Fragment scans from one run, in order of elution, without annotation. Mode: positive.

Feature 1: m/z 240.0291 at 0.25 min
<mz>112.9195 113.0163 118.9445 166.0166 167.0254 180.9277 197.0793 205.1115 212.0725 238.2133</mz>
<intensity>62 50 50 41 50 45 40 44 75 100</intensity>

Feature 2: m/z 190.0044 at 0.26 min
<mz>114.9167 122.9493 126.0113 129.0396 164.0142 170.0770 171.0546 172.8264 173.0751 188.1097</mz>
<intensity>41 57 36 34 32 32 38 38 36 100</intensity>

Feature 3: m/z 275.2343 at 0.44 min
<mz>98.0920 117.0648 120.0843 125.0968 137.0625 142.1224 143.9382 160.0622 160.1276 240.1323</mz>
<intensity>78 70 67 61 72 100 89 92 69 66</intensity>

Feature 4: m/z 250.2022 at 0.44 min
<mz>98.0960 110.0574 118.0885 156.1362 192.0376 203.0344 206.0942 232.9763 248.1291 250.2019</mz>
<intensity>23 21 23 27 22 23 26 22 23 100</intensity>

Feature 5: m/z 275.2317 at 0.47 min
<mz>142.1223 145.0626 183.9856 199.1261 200.0708 208.9785 215.2212 229.9820 242.0142 275.2334</mz>
<intensity>100 44 51 41 50 46 42 61 47 74</intensity>

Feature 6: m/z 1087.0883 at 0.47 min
<mz>315.0796 344.1284 441.1714 634.9741 750.7999 922.0139 923.0275 941.6167 946.4656 984.6181</mz>
<intensity>27 20 22 20 20 100 34 24 21 23</intensity>

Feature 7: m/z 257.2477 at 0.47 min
<mz>131.0057 137.0556 149.0129 166.0883 176.1463 189.1501 192.1066 210.0731 223.0484 239.1449</mz>
<intensity>26 26 28 29 28 30 34 27 27 100</intensity>

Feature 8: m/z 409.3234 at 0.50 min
<mz>110.0846 116.0687 160.1302 220.1717 235.1045 276.2248 309.0330 317.9865 318.9880 409.3272</mz>
<intensity>28 30 26 35 32 38 33 32 33 100</intensity>

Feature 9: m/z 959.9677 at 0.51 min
<mz>85.0625 212.8397 214.0608 354.7753 449.2504 650.1989 713.9594 717.5959 809.0688 959.9620</mz>
<intensity>44 37 35 40 36 40 39 41 37 100</intensity>

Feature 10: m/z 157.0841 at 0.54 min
<mz>78.9523 83.8882 103.0188 107.0509 112.0283 113.0250 114.0216 128.9885 138.0241 157.0863</mz>
<intensity>25 25 21 23 100 20 22 22 20 47</intensity>

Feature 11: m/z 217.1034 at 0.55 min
<mz>97.9895 115.0204 116.0558 132.0990 152.0821 162.8716 171.9004 173.9416 206.0370 217.1059</mz>
<intensity>11 14 10 11 8 10 9 9 9 100</intensity>

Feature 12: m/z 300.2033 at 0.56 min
<mz>135.1146 137.0205 206.0484 228.1385 246.9491 256.1494 257.2463 283.1797 283.2676 300.2016</mz>
<intensity>60 58 67 64 62 73 85 94 74 100</intensity>

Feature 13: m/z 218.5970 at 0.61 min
<mz>114.0494 153.0902 157.0853 162.9709 165.8569 173.1317 176.1218 180.0363 190.0490 198.9745</mz>
<intensity>65 95 86 88 100 69 74 81 79 76</intensity>

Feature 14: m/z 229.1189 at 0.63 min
<mz>105.0366 116.0645 132.1084 138.9517 155.9599 182.1037 183.1143 187.9753 211.1101 229.1152</mz>
<intensity>37 35 36 38 35 34 100 40 39 57</intensity>

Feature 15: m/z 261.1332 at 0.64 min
<mz>113.0675 169.0606 173.0035 184.0748 198.1446 223.0515 236.1067 243.1349 244.1212 244.1412</mz>
<intensity>60 67 57 70 74 100 68 99 60 58</intensity>

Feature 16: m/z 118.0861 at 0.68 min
<mz>91.0526 116.0176 116.0409 118.0877</mz>
<intensity>9 100 12 55</intensity>

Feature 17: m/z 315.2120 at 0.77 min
<mz>112.9976 179.8333 186.0890 221.0305 222.0404 256.2675 256.2899 299.2565 307.7016 313.1770</mz>
<intensity>81 100 83 80 73 78 81 83 88 78</intensity>

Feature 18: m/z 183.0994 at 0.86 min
<mz>139.0339 139.0644 141.8759 141.9601 156.0730 161.0485 161.9666 162.0679 181.0717 183.0994</mz>
<intensity>50 23 22 23 27 24 23 28 24 100</intensity>

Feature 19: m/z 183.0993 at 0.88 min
<mz>113.9708 120.9736 123.0420 124.0552 136.0997 137.0603 141.9570 148.0356 181.0794 183.0985</mz>
<intensity>25 31 29 39 30 27 30 28 38 100</intensity>

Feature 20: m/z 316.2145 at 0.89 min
<mz>130.9967 134.9969 152.9868 204.0255 208.2140 213.0489 227.0121 259.1013 283.2714 316.2156</mz>
<intensity>34 34 41 51 40 42 38 39 35 100</intensity>

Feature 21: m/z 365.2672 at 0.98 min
<mz>142.1220 160.1299 167.0715 188.0708 205.1301 233.0710 250.1971 251.0225 349.2126 365.2628</mz>
<intensity>27 26 31 27 30 48 31 38 28 100</intensity>

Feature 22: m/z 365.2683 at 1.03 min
<mz>131.0720 141.0167 160.1341 189.0765 232.1527 233.0922 253.9253 293.1671 304.2036 365.2639</mz>
<intensity>46 18 30 24 20 18 18 19 21 100</intensity>

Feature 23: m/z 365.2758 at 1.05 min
<mz>105.0692 131.0764 136.0695 160.1383 161.1342 167.0688 228.0816 232.1519 236.1402 363.2462</mz>
<intensity>52 49 49 97 59 59 57 100 58 67</intensity>

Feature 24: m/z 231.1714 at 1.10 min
<mz>118.0843 147.9461 157.9670 182.0044 183.1127 187.1514 211.0841 229.1195 229.1488 231.1690</mz>
<intensity>57 53 53 58 84 52 53 74 57 100</intensity>

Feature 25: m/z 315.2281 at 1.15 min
<mz>131.0036 150.0107 188.0762 198.1082 201.0264 225.0217 239.0422 285.0831 296.0910 313.1295</mz>
<intensity>81 78 72 100 79 81 86 81 72 74</intensity>

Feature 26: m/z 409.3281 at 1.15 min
<mz>127.0410 167.0663 181.0659 218.1647 326.9926 340.6525 370.0579 381.2083 395.2970 409.3302</mz>
<intensity>37 35 48 38 38 50 43 30 41 100</intensity>

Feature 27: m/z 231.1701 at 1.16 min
<mz>118.0857 128.9517 151.0998 168.9571 180.0604 190.9638 192.9794 218.0451 229.1182 231.1693</mz>
<intensity>53 46 29 30 37 48 43 32 64 100</intensity>

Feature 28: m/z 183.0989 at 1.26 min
<mz>77.0333 97.9659 130.0238 141.1326 141.9581 152.8147 153.1103 177.0106 181.1715 183.1002</mz>
<intensity>12 12 12 13 42 12 14 13 32 100</intensity>

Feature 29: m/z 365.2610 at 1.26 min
<mz>98.0942 125.0459 131.0662 204.9449 232.1527 233.1622 276.0203 283.1679 361.8958 365.2633</mz>
<intensity>26 22 29 32 57 24 25 29 28 100</intensity>

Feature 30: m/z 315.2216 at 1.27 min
<mz>115.8760 149.0520 149.9621 216.1247 256.1692 258.0775 259.0247 267.2272 313.2162 315.2249</mz>
<intensity>20 16 20 34 23 17 17 22 17 100</intensity>

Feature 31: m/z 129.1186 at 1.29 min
<mz>81.9890 98.9753 111.0851 127.0383</mz>
<intensity>32 43 43 100</intensity>

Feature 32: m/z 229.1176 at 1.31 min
<mz>114.1453 116.0711 120.0803 126.9694 132.0994 183.1135 184.1102 209.0653 216.9770 229.1208</mz>
<intensity>26 33 31 26 37 100 33 30 34 49</intensity>

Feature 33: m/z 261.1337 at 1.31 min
<mz>100.9911 122.1631 132.1085 150.0695 159.0973 167.0693 198.1063 216.0166 244.1215 261.1348</mz>
<intensity>21 27 22 23 23 22 21 31 22 100</intensity>

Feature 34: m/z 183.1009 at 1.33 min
<mz>112.9555 123.0423 124.0476 125.9846 129.1087 141.9589 165.0917 181.0655 181.0703 183.1001</mz>
<intensity>32 27 34 30 35 93 30 67 32 100</intensity>

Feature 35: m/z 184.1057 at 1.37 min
<mz>97.9720 100.9610 120.1019 141.9587 147.0228 147.0735 155.0689 159.9668 167.1049 184.1022</mz>
<intensity>87 67 85 78 100 56 72 76 91 76</intensity>

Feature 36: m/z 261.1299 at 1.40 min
<mz>114.0559 130.9987 132.0993 166.0801 171.1267 195.0558 224.1348 244.0529 244.1120 261.1333</mz>
<intensity>39 30 73 34 39 36 34 39 31 100</intensity>

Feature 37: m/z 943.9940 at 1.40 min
<mz>172.0495 630.5648 651.2710 653.6907 693.1054 707.8848 780.8362 781.5816 855.0587 943.9897</mz>
<intensity>36 33 36 43 38 50 38 47 33 100</intensity>

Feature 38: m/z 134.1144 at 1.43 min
<mz>104.0518 112.0289 115.9617 116.1075 121.0263 121.0613 132.0536</mz>
<intensity>36 100 54 43 55 19 54</intensity>

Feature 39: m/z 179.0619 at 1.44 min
<mz>103.0554 124.0509 125.0946 129.9534 131.0037 132.0101 137.9309 149.0204 163.0117 177.0000</mz>
<intensity>75 73 67 100 65 93 75 73 44 65</intensity>

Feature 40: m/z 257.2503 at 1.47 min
<mz>115.0783 127.1465 153.1273 175.0487 176.9285 195.1169 200.1724 219.2104 239.1467 257.2473</mz>
<intensity>55 49 56 49 45 55 45 41 86 100</intensity>

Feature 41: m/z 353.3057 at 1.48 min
<mz>87.9762 114.0920 160.1402 245.1547 264.8932 268.0345 276.0235 305.2076 317.1819 351.2870</mz>
<intensity>43 61 53 43 66 50 49 45 43 100</intensity>

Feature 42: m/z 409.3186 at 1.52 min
<mz>133.0066 135.0016 160.1329 200.1611 201.1083 249.1248 321.2102 351.0447 386.2843 407.2122</mz>
<intensity>98 78 88 86 79 85 100 72 76 90</intensity>

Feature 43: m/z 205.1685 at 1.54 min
<mz>105.0060 129.1147 134.0414 185.9834 188.0708 205.1700</mz>
<intensity>30 100 50 37 28 49</intensity>

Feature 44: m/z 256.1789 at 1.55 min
<mz>112.9766 124.9280 127.0747 128.9888 133.0869 174.9908 203.1426 212.9939 219.2134 239.1494</mz>
<intensity>32 37 48 33 34 37 45 34 51 100</intensity>

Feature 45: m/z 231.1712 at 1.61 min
<mz>116.0707 128.9506 130.1691 144.9646 145.9631 188.9924 191.8588 217.1095 220.1012 231.1728</mz>
<intensity>12 12 11 12 12 13 14 13 15 100</intensity>

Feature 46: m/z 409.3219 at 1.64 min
<mz>114.0772 199.0956 218.1805 255.2687 276.2178 313.3447 317.1042 324.1275 407.1928 409.3265</mz>
<intensity>32 44 42 44 29 31 47 40 30 100</intensity>

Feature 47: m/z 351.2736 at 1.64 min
<mz>114.1346 178.0820 218.1697 251.0101 255.8827 260.1727 262.8922 291.1808 293.1299 349.2798</mz>
<intensity>73 72 70 77 100 88 69 66 78 97</intensity>

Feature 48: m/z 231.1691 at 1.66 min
<mz>132.1015 141.9614 151.0389 151.1123 166.0598 185.1541 187.0490 194.0096 229.0209 231.1702</mz>
<intensity>40 46 40 40 40 40 54 52 44 100</intensity>

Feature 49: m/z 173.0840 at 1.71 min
<mz>112.0267 116.0367 141.0876 155.1086</mz>
<intensity>63 100 38 32</intensity>

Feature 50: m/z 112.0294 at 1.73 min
<mz>103.2616</mz>
<intensity>100</intensity>

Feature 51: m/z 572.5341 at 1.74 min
<mz>138.8673 219.0130 315.0624 368.9372 443.1136 458.9325 461.1435 483.0957 494.0309 526.5109</mz>
<intensity>80 57 94 83 57 94 80 72 72 100</intensity>

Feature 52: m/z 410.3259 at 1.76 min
<mz>153.8569 160.1379 204.1392 209.1109 218.1726 224.0661 225.1189 276.2206 284.2502 319.0237</mz>
<intensity>50 49 50 57 100 51 53 72 56 61</intensity>

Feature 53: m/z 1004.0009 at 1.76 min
<mz>494.4818 686.3989 714.1564 731.0018 867.4861 921.9956 943.9955 944.0675 944.9995 1001.0348</mz>
<intensity>24 36 27 31 25 24 100 34 28 28</intensity>

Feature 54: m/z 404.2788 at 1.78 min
<mz>221.0290 227.1419 240.0555 295.9882 310.1607 358.0065 382.1763 385.2208 402.2514 404.2767</mz>
<intensity>51 38 39 44 37 44 38 45 38 100</intensity>

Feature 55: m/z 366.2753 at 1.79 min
<mz>131.0720 142.1255 162.1437 176.9733 232.1501 306.2756 307.1155 324.8332 333.1678 366.2701</mz>
<intensity>22 36 21 28 34 21 24 21 21 100</intensity>

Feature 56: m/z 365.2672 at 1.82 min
<mz>98.0961 100.9310 116.0731 160.1361 232.1536 233.1576 251.1075 326.0971 349.1902 365.2661</mz>
<intensity>7 6 7 19 36 6 6 7 7 100</intensity>

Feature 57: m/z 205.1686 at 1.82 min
<mz>112.0265 113.9581 117.9397 120.1082 129.1134 158.1321 160.0826 161.0004 188.1254 193.0126</mz>
<intensity>63 49 59 53 100 65 49 48 46 48</intensity>

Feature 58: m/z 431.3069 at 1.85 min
<mz>193.9981 195.0639 292.0537 369.0784 387.0627 388.9797 399.0726 429.0752 429.1453 431.3069</mz>
<intensity>37 52 44 40 33 36 50 35 37 100</intensity>

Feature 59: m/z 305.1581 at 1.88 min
<mz>94.0411 122.0370 137.0578 168.0762 179.0631 219.1662 236.0609 285.1537 287.2040 305.1570</mz>
<intensity>33 69 58 38 43 36 31 40 47 100</intensity>

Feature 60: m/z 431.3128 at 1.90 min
<mz>75.0308 127.1084 181.0499 197.1232 243.0528 274.8378 295.1844 304.0475 387.0787 431.3094</mz>
<intensity>57 53 44 54 48 47 51 60 56 100</intensity>

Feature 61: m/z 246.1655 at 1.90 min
<mz>86.0142 102.9564 157.0030 169.1979 183.1042 185.1565 230.0698 244.1773 244.2612 246.1676</mz>
<intensity>32 40 32 33 32 41 42 45 34 100</intensity>

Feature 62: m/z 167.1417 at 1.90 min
<mz>111.0054 120.0780 128.0840 137.0930 146.0617 149.0253 149.9694 151.0925 159.0494 164.9791</mz>
<intensity>75 63 88 100 96 71 96 39 75 80</intensity>

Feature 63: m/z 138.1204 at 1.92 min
<mz>121.0372 121.9695 122.0376 122.9649 126.9715</mz>
<intensity>74 57 69 22 100</intensity>

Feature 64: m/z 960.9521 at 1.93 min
<mz>283.1643 568.9421 604.6454 613.5302 617.0054 652.9376 677.8907 678.2379 736.9599 953.2501</mz>
<intensity>72 67 86 81 68 100 68 68 75 84</intensity>

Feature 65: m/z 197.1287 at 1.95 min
<mz>120.0473 122.1211 135.0801 148.0598 152.1142 156.9923 187.1275 195.1000 195.1251 197.1281</mz>
<intensity>39 39 46 42 45 47 40 36 35 100</intensity>

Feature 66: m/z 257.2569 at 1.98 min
<mz>105.0324 159.1370 167.0867 182.0943 182.1626 197.1316 219.1305 229.1527 239.1482 255.2395</mz>
<intensity>46 62 41 100 43 63 48 43 62 55</intensity>

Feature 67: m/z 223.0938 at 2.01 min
<mz>130.9785 149.0154 160.1329 171.1218 172.9093 175.0223 203.1567 205.1699 211.0465 223.0944</mz>
<intensity>18 14 26 14 13 18 13 14 13 100</intensity>

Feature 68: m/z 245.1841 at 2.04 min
<mz>91.9168 115.0761 183.0960 185.1185 193.1259 198.0745 201.1251 208.0533 243.1206 243.1732</mz>
<intensity>53 79 61 55 56 56 63 100 71 56</intensity>

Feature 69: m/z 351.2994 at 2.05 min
<mz>166.0902 179.0736 218.1703 235.1017 254.8488 262.0149 296.1594 305.0857 341.6890 349.1900</mz>
<intensity>56 69 60 57 70 55 71 64 73 100</intensity>

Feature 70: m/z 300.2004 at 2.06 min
<mz>133.0835 137.0603 177.1140 185.0806 188.0707 211.0464 216.1449 257.2464 280.7649 285.1871</mz>
<intensity>100 75 91 58 53 64 65 71 57 55</intensity>

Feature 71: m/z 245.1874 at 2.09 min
<mz>116.1031 120.0822 132.1007 167.1074 181.0444 206.0345 218.0744 232.0662 243.1201 243.1457</mz>
<intensity>49 50 84 58 50 51 51 57 100 51</intensity>

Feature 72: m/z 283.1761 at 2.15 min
<mz>133.0845 157.1551 177.1127 190.9996 221.1179 223.0938 237.0005 239.1493 257.1542 281.1453</mz>
<intensity>100 28 45 28 24 31 26 48 25 52</intensity>

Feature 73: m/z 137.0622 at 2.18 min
<mz>94.0430 103.0412 107.0119 113.9649 121.0393</mz>
<intensity>47 79 61 61 100</intensity>

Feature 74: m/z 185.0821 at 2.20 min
<mz>127.9669 139.0392 153.0534 154.0645 161.0686 167.0947 168.0788 183.0732 183.0998 185.0811</mz>
<intensity>23 35 34 35 29 23 24 24 53 100</intensity>

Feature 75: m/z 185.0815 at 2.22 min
<mz>97.9677 111.0448 113.9644 125.0614 153.0536 167.0741 170.0567 171.1032 183.0395 185.0793</mz>
<intensity>41 43 40 74 52 47 42 46 45 100</intensity>

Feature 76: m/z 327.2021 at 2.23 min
<mz>98.9732 133.0860 137.0580 153.0582 164.9407 267.0383 317.6888 322.1989 325.1609 327.2059</mz>
<intensity>40 100 38 40 49 40 38 58 66 97</intensity>

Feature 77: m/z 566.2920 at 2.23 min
<mz>136.0743 209.0794 223.0915 325.2603 420.1848 459.7043 478.5528 539.6656 558.2601 566.3001</mz>
<intensity>26 40 28 33 26 28 29 32 27 100</intensity>

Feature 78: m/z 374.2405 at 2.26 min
<mz>98.9415 131.0012 203.0912 226.0753 268.0602 308.1171 313.0764 313.1728 357.2094 371.9320</mz>
<intensity>45 42 39 40 46 41 43 66 100 47</intensity>

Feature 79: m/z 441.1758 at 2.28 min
<mz>120.0800 136.0625 159.0693 182.9693 215.0782 247.1057 267.1552 327.2226 388.1439 441.1721</mz>
<intensity>37 32 32 45 38 31 32 32 32 100</intensity>

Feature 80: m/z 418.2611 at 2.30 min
<mz>105.0733 204.0994 257.1318 312.0457 373.1191 399.2596 401.2395 402.2489 407.7181 414.9468</mz>
<intensity>74 48 99 47 61 50 70 100 49 53</intensity>

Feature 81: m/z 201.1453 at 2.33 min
<mz>138.1271 139.0736 153.9705 155.0689 169.0813 181.0866 197.1010 199.0535 199.1627 201.1485</mz>
<intensity>52 37 36 36 39 40 41 100 38 42</intensity>

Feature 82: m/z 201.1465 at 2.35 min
<mz>91.0526 125.0926 140.0529 147.0566 156.0120 160.1027 167.0432 168.1355 181.0831 190.9968</mz>
<intensity>77 82 72 95 80 92 100 75 90 79</intensity>

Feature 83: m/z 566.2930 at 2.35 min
<mz>115.0483 181.0926 243.1551 416.1599 419.5118 459.2350 475.0762 500.1671 532.2709 566.2907</mz>
<intensity>30 35 29 33 26 33 30 28 40 100</intensity>

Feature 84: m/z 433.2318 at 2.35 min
<mz>95.0861 159.1196 257.1331 284.1237 302.1401 373.7229 407.3727 411.7586 431.7259 433.2346</mz>
<intensity>36 33 43 74 100 42 49 35 33 52</intensity>

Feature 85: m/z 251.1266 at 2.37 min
<mz>114.0920 130.9490 158.9816 159.0318 163.1235 188.0217 191.1179 205.0702 249.0808 251.1250</mz>
<intensity>10 12 11 11 11 10 13 11 14 100</intensity>

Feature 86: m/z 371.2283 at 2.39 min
<mz>131.0696 133.0874 169.0293 253.0950 267.1651 268.1255 279.1632 323.1353 369.2122 371.2245</mz>
<intensity>37 94 34 32 38 29 36 30 39 100</intensity>

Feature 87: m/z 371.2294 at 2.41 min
<mz>117.1432 129.1016 133.0838 177.1145 221.1364 248.1016 265.1600 335.1650 346.6768 371.2280</mz>
<intensity>13 15 37 24 22 13 17 15 13 100</intensity>

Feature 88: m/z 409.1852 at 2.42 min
<mz>200.1046 224.1018 227.0909 235.1016 317.0468 324.0732 342.8302 400.4572 401.9959 409.1831</mz>
<intensity>13 13 12 12 12 13 13 15 13 100</intensity>

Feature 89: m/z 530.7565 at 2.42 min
<mz>104.1044 110.0053 121.8310 141.0993 327.9719 448.2261 449.7779 525.9398 528.9288 530.7521</mz>
<intensity>59 51 52 95 53 52 56 65 55 100</intensity>

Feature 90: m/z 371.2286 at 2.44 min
<mz>133.0869 136.0750 145.1010 177.1103 177.1613 234.0713 287.0823 327.2083 343.2578 371.2266</mz>
<intensity>50 24 21 70 22 20 24 31 25 100</intensity>

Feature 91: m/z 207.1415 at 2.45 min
<mz>100.0352 101.8969 109.1033 131.0490 133.0087 158.0694 159.9968 163.9963 182.1868 205.1021</mz>
<intensity>69 83 73 92 70 78 75 67 100 81</intensity>

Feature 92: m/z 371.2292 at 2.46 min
<mz>102.8573 133.0847 158.1644 177.1108 187.0185 221.1381 293.0814 326.1937 360.1859 371.2272</mz>
<intensity>25 100 31 44 26 40 26 29 27 96</intensity>

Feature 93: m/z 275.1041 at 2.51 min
<mz>121.9187 153.0555 156.0780 166.0208 185.1074 202.0855 203.0919 223.1225 231.1070 258.0711</mz>
<intensity>31 32 47 38 42 100 30 51 51 31</intensity>

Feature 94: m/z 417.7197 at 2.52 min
<mz>106.0507 221.0822 253.0408 319.0980 380.9630 412.8758 413.2132 415.2539 416.2088 417.7243</mz>
<intensity>39 43 35 43 38 35 39 100 37 36</intensity>

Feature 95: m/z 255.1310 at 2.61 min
<mz>76.9808 103.0573 151.1144 195.0991 199.0897 211.1447 214.0289 221.0763 225.0622 253.0917</mz>
<intensity>13 14 12 100 13 12 13 32 13 14</intensity>

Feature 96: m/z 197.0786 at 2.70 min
<mz>119.0855 134.0690 149.9547 153.0498 156.9805 158.0520 162.0591 164.9816 179.8362 197.0801</mz>
<intensity>19 20 24 29 26 20 23 26 22 100</intensity>

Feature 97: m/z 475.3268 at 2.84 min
<mz>193.0459 233.0816 237.0900 265.1005 298.1425 380.7502 407.7064 456.7736 473.2536 475.3272</mz>
<intensity>14 12 14 12 12 12 12 14 12 100</intensity>

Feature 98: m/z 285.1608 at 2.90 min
<mz>144.0338 166.0886 167.1408 186.0266 188.1072 246.0495 249.1465 251.2022 275.0882 283.1506</mz>
<intensity>25 25 27 24 31 29 30 25 27 100</intensity>

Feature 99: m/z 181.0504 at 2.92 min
<mz>91.0506 108.0230 136.0811 137.0975 138.0311 144.0386 152.0650 153.0556 161.0558 181.0475</mz>
<intensity>21 24 24 24 29 25 22 22 23 100</intensity>

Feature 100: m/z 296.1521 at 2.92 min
<mz>125.0680 131.0057 142.1199 160.1323 257.2560 277.8744 279.1348 286.1725 294.2489 296.1496</mz>
<intensity>24 25 19 33 20 24 53 21 89 100</intensity>

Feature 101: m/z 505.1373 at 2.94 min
<mz>91.0601 133.1005 147.0516 149.1344 166.2055 177.1054 417.1140 470.2387 492.0549 505.1337</mz>
<intensity>20 20 23 23 22 23 22 22 31 100</intensity>

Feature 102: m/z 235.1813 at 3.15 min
<mz>81.0277 101.9050 117.0723 118.0778 145.0636 175.0729 175.1494 181.1274 233.0831 235.1797</mz>
<intensity>17 17 29 24 33 31 94 18 17 100</intensity>

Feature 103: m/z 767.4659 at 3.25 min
<mz>133.0909 175.0803 177.1142 293.1784 499.1936 499.2444 499.2565 500.2046 727.1710 767.4626</mz>
<intensity>51 20 33 28 100 20 28 24 23 48</intensity>

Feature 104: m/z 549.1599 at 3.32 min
<mz>110.0721 121.0831 142.9491 207.0583 340.0869 351.3539 378.7176 514.3002 546.6268 549.1567</mz>
<intensity>10 6 6 6 5 5 6 5 6 100</intensity>

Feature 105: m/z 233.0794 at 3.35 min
<mz>119.0850 123.1017 147.1216 147.9919 175.1090 175.1460 185.0994 192.1742 231.1212 233.0780</mz>
<intensity>17 8 9 8 9 18 9 15 9 100</intensity>

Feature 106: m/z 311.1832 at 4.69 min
<mz>131.0010 133.0935 170.8764 178.0628 221.0345 267.1939 271.2756 293.2038 309.2111 311.1824</mz>
<intensity>16 13 12 14 17 13 19 26 16 100</intensity>

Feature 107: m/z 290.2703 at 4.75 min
<mz>101.0610 160.0636 160.1323 161.0589 242.2462 254.2462 272.2620 282.1739 288.2888 290.2668</mz>
<intensity>11 13 81 20 15 37 39 11 100 95</intensity>

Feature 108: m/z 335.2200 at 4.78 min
<mz>131.0034 137.0602 207.0038 244.9892 245.0796 255.2268 271.1121 279.2262 333.2112 335.2169</mz>
<intensity>48 47 53 39 40 39 49 38 37 100</intensity>

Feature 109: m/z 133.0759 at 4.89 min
<mz>93.0536 96.0413 104.0639 112.0035 112.0245 116.0720 117.0414 118.0497 119.0660 133.0778</mz>
<intensity>13 12 16 14 9 15 14 10 13 100</intensity>

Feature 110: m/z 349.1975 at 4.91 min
<mz>91.0545 146.0448 191.0408 233.7458 259.0245 268.1256 289.0483 294.1799 333.2261 349.1947</mz>
<intensity>43 48 45 53 64 59 44 49 50 100</intensity>

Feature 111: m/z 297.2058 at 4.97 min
<mz>135.1160 154.0988 162.1385 167.1433 173.1290 199.0868 206.1086 241.1450 295.1869 297.2052</mz>
<intensity>45 55 50 50 57 59 53 50 69 100</intensity>

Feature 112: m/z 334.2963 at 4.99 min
<mz>147.1023 191.0159 223.1316 263.2500 265.1390 290.1589 298.2810 315.0691 316.2859 334.2931</mz>
<intensity>11 12 12 15 12 12 13 11 87 100</intensity>

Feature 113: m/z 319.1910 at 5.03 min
<mz>131.0423 140.0367 204.1194 225.1936 248.1299 256.9978 309.1802 309.8349 317.1390 319.1866</mz>
<intensity>24 100 20 20 18 26 30 29 36 67</intensity>

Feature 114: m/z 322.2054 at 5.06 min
<mz>98.9495 122.0838 140.0376 169.1383 195.1029 206.0117 215.0697 225.1220 267.1327 322.2016</mz>
<intensity>16 16 100 20 18 19 17 18 20 21</intensity>

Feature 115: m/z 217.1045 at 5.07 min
<mz>114.0877 169.1202 172.1304 177.0057 177.9623 197.0480 199.0477 209.1772 215.0872 217.1057</mz>
<intensity>31 24 24 33 26 40 34 10 27 100</intensity>

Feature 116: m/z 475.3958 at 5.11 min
<mz>139.0736 153.0975 203.0572 217.1348 236.1707 240.2289 265.1455 431.1634 470.2129 475.3921</mz>
<intensity>29 29 26 26 26 66 32 33 26 100</intensity>

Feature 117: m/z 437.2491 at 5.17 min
<mz>115.0782 213.0691 287.1666 322.9814 339.9254 376.9691 379.2522 401.1982 435.2378 435.2654</mz>
<intensity>35 38 53 43 35 46 34 44 39 100</intensity>

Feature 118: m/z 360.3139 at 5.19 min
<mz>95.0493 209.7995 241.2123 242.2251 253.1141 267.2726 287.1164 295.1741 351.1603 360.3153</mz>
<intensity>33 40 100 38 36 34 43 38 36 51</intensity>

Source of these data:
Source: Homo sapiens
MS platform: maXis
Method: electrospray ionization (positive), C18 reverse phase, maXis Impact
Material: skin swab
Extract: ethanol-water (1:1)
Clinical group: healthy
Title: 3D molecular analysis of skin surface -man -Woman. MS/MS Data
